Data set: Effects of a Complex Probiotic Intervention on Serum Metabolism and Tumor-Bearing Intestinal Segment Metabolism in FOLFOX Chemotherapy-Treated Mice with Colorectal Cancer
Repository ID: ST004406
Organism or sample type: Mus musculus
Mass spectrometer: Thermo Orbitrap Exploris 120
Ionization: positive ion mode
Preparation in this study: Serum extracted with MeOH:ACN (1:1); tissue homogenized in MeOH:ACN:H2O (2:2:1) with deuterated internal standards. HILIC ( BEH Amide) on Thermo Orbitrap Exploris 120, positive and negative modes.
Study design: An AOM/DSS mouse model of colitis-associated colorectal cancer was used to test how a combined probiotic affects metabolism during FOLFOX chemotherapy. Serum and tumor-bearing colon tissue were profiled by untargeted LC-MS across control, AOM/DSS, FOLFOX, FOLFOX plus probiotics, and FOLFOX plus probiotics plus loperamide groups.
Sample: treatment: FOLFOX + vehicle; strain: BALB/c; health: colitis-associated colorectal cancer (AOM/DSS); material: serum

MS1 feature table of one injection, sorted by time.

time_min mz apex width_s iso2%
3.61 74.006 1.7e5 3 -
3.61 165.051 1.5e5 40 -
3.61 128.082 1.5e5 13 -
3.61 185.999 1.4e5 3 -
3.61 188.082 1.3e5 15 -
3.61 184.108 1.2e5 8 -
3.62 112.087 2.6e6 8 -
3.62 104.071 1.7e6 4 -
3.62 87.044 5.0e5 4 -
3.62 86.060 4.6e5 4 -
3.62 95.060 3.1e5 9 -
3.62 358.186 2.3e5 7 -
3.62 145.109 2.2e5 12 -
3.62 76.039 1.3e5 14 -
3.62 155.044 1.1e5 29 -
3.62 125.107 8.4e4 14 -
3.63 93.082 2.9e6 3 -
3.63 92.098 2.3e6 3 -
3.63 84.044 6.5e5 3 -
3.63 109.102 1.5e5 3 -
3.63 240.087 1.3e5 3 -
3.63 214.112 1.2e5 10 -
3.63 232.118 9.7e4 5 -
3.63 372.129 8.4e4 7 -
3.65 203.114 1.6e6 3 -
3.65 174.087 9.1e5 7 -
3.65 314.160 7.3e5 4 -
3.65 276.155 6.1e5 3 -
3.65 302.160 6.0e5 2 -
3.65 659.337 3.6e5 3 -
3.65 217.155 2.9e5 4 -
3.65 216.134 2.8e5 5 -
3.65 157.061 1.2e5 8 -
3.65 294.050 1.0e5 9 -
3.65 209.128 9.8e4 3 -
3.65 434.189 8.4e4 4 -
3.66 283.084 3.2e6 3 -
3.66 120.066 1.9e6 12 -
3.66 244.075 1.2e6 3 -
3.66 231.170 1.1e6 3 -
3.66 220.106 9.7e5 3 -
3.66 166.053 7.4e5 8 -
3.66 261.102 6.6e5 3 -
3.66 132.113 6.1e5 5 -
3.66 299.058 5.8e5 3 -
3.66 281.150 4.0e5 4 -
3.66 115.087 3.6e5 5 -
3.66 236.080 3.2e5 3 -
3.66 184.133 1.9e5 7 -
3.66 344.116 1.3e5 2 -
3.66 379.008 1.2e5 6 -
3.66 228.196 1.2e5 14 -
3.66 318.987 1.2e5 6 -
3.66 295.025 1.1e5 6 -
3.66 131.082 9.6e4 14 -
3.66 98.060 9.5e4 7 -
3.66 145.061 9.4e4 7 -
3.67 422.106 3.2e5 5 -
3.67 188.035 3.2e5 7 -
3.67 147.083 2.9e5 12 -
3.67 253.015 2.6e5 6 -
3.67 430.162 2.6e5 6 -
3.67 407.135 2.0e5 5 -
3.67 122.081 1.7e5 13 -
3.67 147.086 1.4e5 4 -
3.67 130.043 1.4e5 4 -
3.67 166.086 1.4e5 11 -
3.67 273.043 1.3e5 5 -
3.67 139.062 1.3e5 14 -
3.67 288.087 1.3e5 9 -
3.67 257.161 1.0e5 5 -
3.67 279.093 9.2e4 15 -
3.67 290.269 8.7e4 15 -
3.68 175.119 1.6e6 7 -
3.68 156.077 6.9e5 6 -
3.68 297.144 4.3e5 3 -
3.68 175.083 2.9e5 3 -
3.68 171.113 1.4e5 5 -
3.68 91.050 1.0e5 12 -
3.68 281.048 9.2e4 9 -
3.68 110.071 8.4e4 11 -
3.68 178.058 8.3e4 8 -
3.70 176.128 2.8e6 3 -
3.70 191.040 2.3e6 7 -
3.70 262.129 2.0e6 3 -
3.70 185.032 1.7e6 5 8
3.70 211.058 8.9e5 3 -
3.70 182.081 2.8e5 4 -
3.70 236.113 2.2e5 3 -
3.70 213.022 1.8e5 6 -
3.70 207.014 1.8e5 5 -
3.70 381.073 1.4e5 5 -
3.70 203.139 1.3e5 3 -
3.70 337.110 1.2e5 4 -
3.70 186.149 9.6e4 5 -
3.70 227.100 9.5e4 3 -
3.70 276.196 9.0e4 12 -
3.70 131.047 8.6e4 5 -
3.71 84.044 3.3e6 6 -
3.71 187.071 1.5e6 3 -
3.71 214.107 1.0e6 4 -
3.71 359.092 8.9e5 4 -
3.71 151.048 8.4e5 5 -
3.71 101.071 7.9e5 7 -
3.71 152.032 7.8e5 5 -
3.71 328.139 6.1e5 3 -
3.71 359.124 5.1e5 7 -
3.71 527.143 4.8e5 4 -
3.71 148.074 3.7e5 6 -
3.71 174.149 2.9e5 3 -
3.71 133.097 2.3e5 6 -
3.71 167.022 1.8e5 5 -
3.71 375.099 1.8e5 5 -
3.71 444.069 1.5e5 5 -
3.71 152.071 1.2e5 15 -
3.71 695.194 1.2e5 3 -
3.71 612.121 1.1e5 4 -
3.71 310.176 1.0e5 11 -
3.71 402.098 9.7e4 5 -
3.71 264.119 9.2e4 3 -
3.71 375.066 8.7e4 3 -
3.72 302.160 1.1e6 3 -
3.72 190.107 3.8e5 2 -
3.72 346.186 2.7e5 2 -
3.72 247.128 2.6e5 6 -
3.72 224.038 1.2e5 12 -
3.72 259.140 1.2e5 5 -
3.72 510.292 9.9e4 13 -
3.73 362.217 2.5e6 3 -
3.73 118.086 1.5e6 3 -
3.73 132.102 1.2e6 3 -
3.73 464.117 4.7e5 5 -
3.73 190.119 3.1e5 23 -
3.73 616.194 3.0e5 4 -
3.74 408.643 4.5e5 3 -
3.74 161.130 4.3e5 3 -
3.74 101.060 4.1e5 3 -
3.74 256.093 3.0e5 3 -
3.74 533.121 2.7e5 4 -
3.74 421.132 1.7e5 4 -
3.74 407.116 1.3e5 5 -
3.74 400.116 1.2e5 4 -
3.74 205.086 1.2e5 37 -
3.74 208.181 9.3e4 7 -
3.76 262.103 3.0e6 3 -
3.76 705.246 3.0e6 3 -
3.76 284.106 2.8e6 3 -
3.76 336.087 2.5e6 3 -
3.76 361.087 2.4e6 3 -
3.76 780.282 2.0e6 3 -
3.76 404.131 1.8e6 3 -
3.76 384.065 1.7e6 3 -
3.76 622.173 1.7e6 3 -
3.76 483.187 1.5e6 3 -
3.76 125.000 1.5e6 3 -
3.76 386.120 1.2e6 3 -
3.76 521.181 1.1e6 3 -
3.76 530.187 1.0e6 3 -
3.76 261.605 8.6e5 3 -
3.76 283.110 7.7e5 2 -
3.76 501.197 7.6e5 3 -
3.76 579.683 7.5e5 3 -
3.76 492.668 6.7e5 3 -
3.76 240.099 6.5e5 3 -
3.76 559.177 6.2e5 3 -
3.76 426.113 5.4e5 3 -
3.76 619.197 5.4e5 3 -
3.76 71.072 5.0e5 3 -
3.76 124.997 4.9e5 3 -
3.76 383.069 3.9e5 3 -
3.76 403.135 3.8e5 3 -
3.76 86.095 3.5e5 3 -
3.76 98.985 3.4e5 3 -
3.76 385.124 3.3e5 3 -
3.76 344.073 2.5e5 3 -
3.76 98.982 2.3e5 3 -
3.76 71.073 2.1e5 3 -
3.76 616.226 1.6e5 3 -
3.76 614.484 1.6e5 3 -
3.76 188.176 1.4e5 41 -
3.76 526.432 1.4e5 6 -
3.76 686.205 1.4e5 6 -
3.76 171.077 1.2e5 56 -
3.77 189.123 2.2e6 3 -
3.77 521.143 1.2e6 3 -
3.77 539.155 8.6e5 3 -
3.77 420.101 4.9e5 3 -
3.77 673.220 4.3e5 3 -
3.77 473.142 4.3e5 3 -
3.77 434.128 3.5e5 3 -
3.77 440.061 3.3e5 4 -
3.77 360.125 3.2e5 6 -
3.77 233.151 2.7e5 4 -
3.77 318.077 2.3e5 3 -
3.77 225.100 2.2e5 4 -
3.77 368.109 2.1e5 3 -
3.77 236.993 2.0e5 5 -
3.77 663.236 1.8e5 4 -
3.77 244.096 1.5e5 3 -
3.77 467.120 1.4e5 4 -
3.77 570.458 1.4e5 5 -
3.77 482.405 9.0e4 9 -
3.77 758.570 8.5e4 13 -
3.78 276.144 2.3e6 2 -
3.78 286.151 1.8e6 3 -
3.78 266.076 1.2e6 3 -
3.78 188.992 6.2e5 3 -
3.78 282.050 5.9e5 3 -
3.78 416.117 5.3e5 4 -
3.78 365.069 3.7e5 5 -
3.78 217.155 3.7e5 4 -
3.78 190.071 3.3e5 2 -
3.78 432.222 3.1e5 5 -
3.78 590.146 2.2e5 3 -
3.78 400.196 1.7e5 4 -
3.79 120.066 1.2e6 17 -
3.79 346.186 1.1e6 2 -
3.79 388.160 6.3e5 3 -
3.79 175.108 6.3e5 4 -
3.79 140.002 4.4e5 39 -
3.79 359.092 2.3e5 4 -
3.79 348.166 1.9e5 3 -
3.79 184.980 1.7e5 3 -
3.79 160.097 1.0e5 10 -
3.79 161.092 9.3e4 3 -
3.80 169.058 3.3e6 8 -
3.80 334.186 2.2e6 2 -
3.80 106.050 7.6e5 15 -
3.80 133.061 5.8e5 13 -
3.80 113.082 3.2e5 19 -
3.80 152.032 3.1e5 7 -
3.80 147.069 1.7e5 8 -
3.80 87.055 1.5e5 39 -
3.80 188.035 9.8e4 9 -
3.80 177.025 9.5e4 13 -
3.80 212.101 9.2e4 7 -
3.81 216.063 6.8e5 3 -
3.81 176.093 4.1e5 3 -
3.81 172.083 3.2e5 3 -
3.81 238.045 2.8e5 3 -
3.81 365.106 2.4e5 6 -
3.81 336.165 2.1e5 4 -
3.81 477.170 1.2e5 4 -
3.81 139.062 1.2e5 34 -
3.81 446.136 1.1e5 12 -
3.81 167.022 9.0e4 8 -
3.83 255.065 4.7e5 4 -
3.83 459.288 1.1e5 5 -
3.84 159.077 2.8e6 8 -
3.84 348.202 4.8e5 3 -
3.84 225.207 4.7e5 91 -
3.84 220.067 4.5e5 7 -
3.84 304.139 3.2e5 3 -
3.84 113.071 2.1e5 11 -
3.84 109.076 1.2e5 20 -
3.84 388.118 1.2e5 5 -
3.84 236.041 9.7e4 6 -
3.84 190.107 9.1e4 3 -
3.85 276.192 9.8e5 4 -
3.85 359.125 5.4e5 19 -
3.85 85.027 2.7e5 3 -
3.85 430.162 2.6e5 16 -
3.85 402.099 1.1e5 19 -
3.85 429.211 9.7e4 19 -
3.85 85.029 8.6e4 6 -
3.85 291.140 8.2e4 5 -
3.85 265.116 8.2e4 18 -
3.86 317.193 1.0e5 5 -
3.86 369.213 9.2e4 7 -
3.86 181.058 8.9e4 5 -
3.86 177.100 8.9e4 6 -
3.88 214.059 2.3e6 6 7
3.88 175.119 1.7e6 20 -
3.88 185.032 8.4e5 9 -
3.88 383.204 5.7e5 5 -
3.88 102.055 5.7e5 12 -
3.88 136.064 5.2e5 4 -
3.88 89.055 2.6e5 4 -
3.88 115.087 2.1e5 19 -
3.88 192.024 2.1e5 5 -
3.88 70.065 2.0e5 15 -
3.88 380.155 1.8e5 3 -
3.88 229.129 1.7e5 6 -
3.88 141.077 1.6e5 19 -
3.88 342.130 1.6e5 3 -
3.88 107.065 1.5e5 5 -
3.88 220.020 1.2e5 5 -
3.88 96.056 1.2e5 36 -
3.88 153.071 1.1e5 3 -
3.88 382.057 1.0e5 4 -
3.88 241.049 9.8e4 4 -
3.88 360.076 9.6e4 4 -
3.88 388.071 8.2e4 5 -
3.89 357.213 2.3e6 4 -
3.89 203.139 1.0e6 10 -
3.89 250.111 3.8e5 2 -
3.89 309.129 3.5e5 5 -
3.89 225.121 2.2e5 9 -
3.89 157.061 2.2e5 5 -
3.89 375.099 2.0e5 19 -
3.89 231.134 1.9e5 4 -
3.89 288.166 1.1e5 5 -
3.89 331.111 1.1e5 5 -
3.89 197.053 1.0e5 3 -
3.89 290.087 8.4e4 9 -
3.90 304.176 5.9e5 3 -
3.90 290.135 3.1e5 5 -
3.90 707.420 1.1e5 6 -
3.90 134.081 8.2e4 6 -
3.92 176.067 3.6e6 3 -
3.92 218.125 2.6e5 3 -
3.92 91.050 1.1e5 20 -
3.93 355.012 6.8e5 2 -
3.93 156.102 6.6e5 3 -
3.93 376.197 3.2e5 4 -
3.94 256.095 6.8e5 5 -
3.94 278.077 4.1e5 4 -
3.94 266.160 3.5e5 4 -
3.94 320.134 1.8e5 4 -
3.94 281.049 1.6e5 17 -
3.94 294.050 1.4e5 5 -
3.94 272.172 8.2e4 4 -
3.96 264.061 3.1e6 2 -
3.96 184.073 6.3e5 2 -
3.96 220.118 3.3e5 3 -
3.96 384.115 1.9e5 3 -
3.96 260.172 1.6e5 6 -
3.97 222.080 1.8e6 3 -
3.97 320.171 1.1e6 3 -
3.97 219.098 4.1e5 5 -
3.97 158.093 1.4e5 5 -
3.97 566.170 8.2e4 9 -
3.98 162.076 4.5e5 5 -
3.98 189.160 3.3e5 37 -
3.98 344.134 2.0e5 5 -
3.98 107.967 9.4e4 19 -
4.00 468.293 2.4e5 5 -
4.01 213.124 7.6e5 6 -
4.01 245.113 2.8e5 3 -
4.01 263.112 2.2e5 3 -
4.01 338.145 2.1e5 5 -
4.01 121.069 1.7e5 3 -
4.01 308.091 1.3e5 3 -
4.01 197.140 1.2e5 37 -
4.01 203.150 1.2e5 20 -
4.01 212.103 1.0e5 4 -
4.01 301.141 1.0e5 18 -
4.01 242.127 8.5e4 3 -
4.02 350.181 2.4e6 2 -
4.02 314.124 3.5e5 5 -
4.02 286.140 2.9e5 5 -
4.04 246.145 3.1e5 3 -
4.04 246.156 2.2e5 4 -
4.04 248.113 1.6e5 3 -
4.04 343.173 1.5e5 3 -
4.04 552.190 9.2e4 2 -
4.05 232.129 2.0e5 3 -
4.05 207.098 1.7e5 6 -
4.05 144.928 9.6e4 13 -
4.05 347.157 8.7e4 8 -
4.07 227.114 1.6e6 4 -
4.07 249.096 3.4e5 3 -
4.07 210.088 1.8e5 3 -
4.07 266.173 1.1e5 18 -
4.07 265.070 9.5e4 3 -
4.08 156.077 3.2e6 10 -
4.08 122.081 6.4e5 16 -
4.08 360.129 4.9e5 4 -
4.08 133.097 4.4e5 19 -
4.08 110.071 2.5e5 11 -
4.08 255.145 1.6e5 4 -
4.08 174.099 1.4e5 7 -
4.08 137.107 1.2e5 20 -
4.09 374.145 1.2e6 3 -
4.11 205.082 2.3e6 5 -
4.11 249.108 3.3e5 9 -
4.11 231.098 3.1e5 3 -
4.11 242.079 2.3e5 7 -
4.11 188.055 2.2e5 6 -
4.11 295.095 1.9e5 3 -
4.11 304.139 1.8e5 3 -
4.11 302.124 1.6e5 4 -
4.12 144.982 6.4e5 55 50
4.12 134.045 4.8e5 6 -
4.12 332.157 2.1e5 4 -
4.12 114.055 1.9e5 37 -
4.12 88.039 1.3e5 14 -
4.13 310.176 1.8e6 5 -
4.13 137.983 3.8e5 3 -
4.13 191.066 1.7e5 5 -
4.13 338.342 1.6e5 6 -
4.13 257.933 1.5e5 4 -
4.13 120.957 1.4e5 3 -
4.13 220.916 1.4e5 4 -
4.13 218.975 9.5e4 4 -
4.13 372.927 8.6e4 3 -
4.14 333.141 2.7e6 3 -
4.14 128.071 2.1e6 30 -
4.14 142.939 6.6e5 6 -
4.14 224.038 2.7e5 29 -
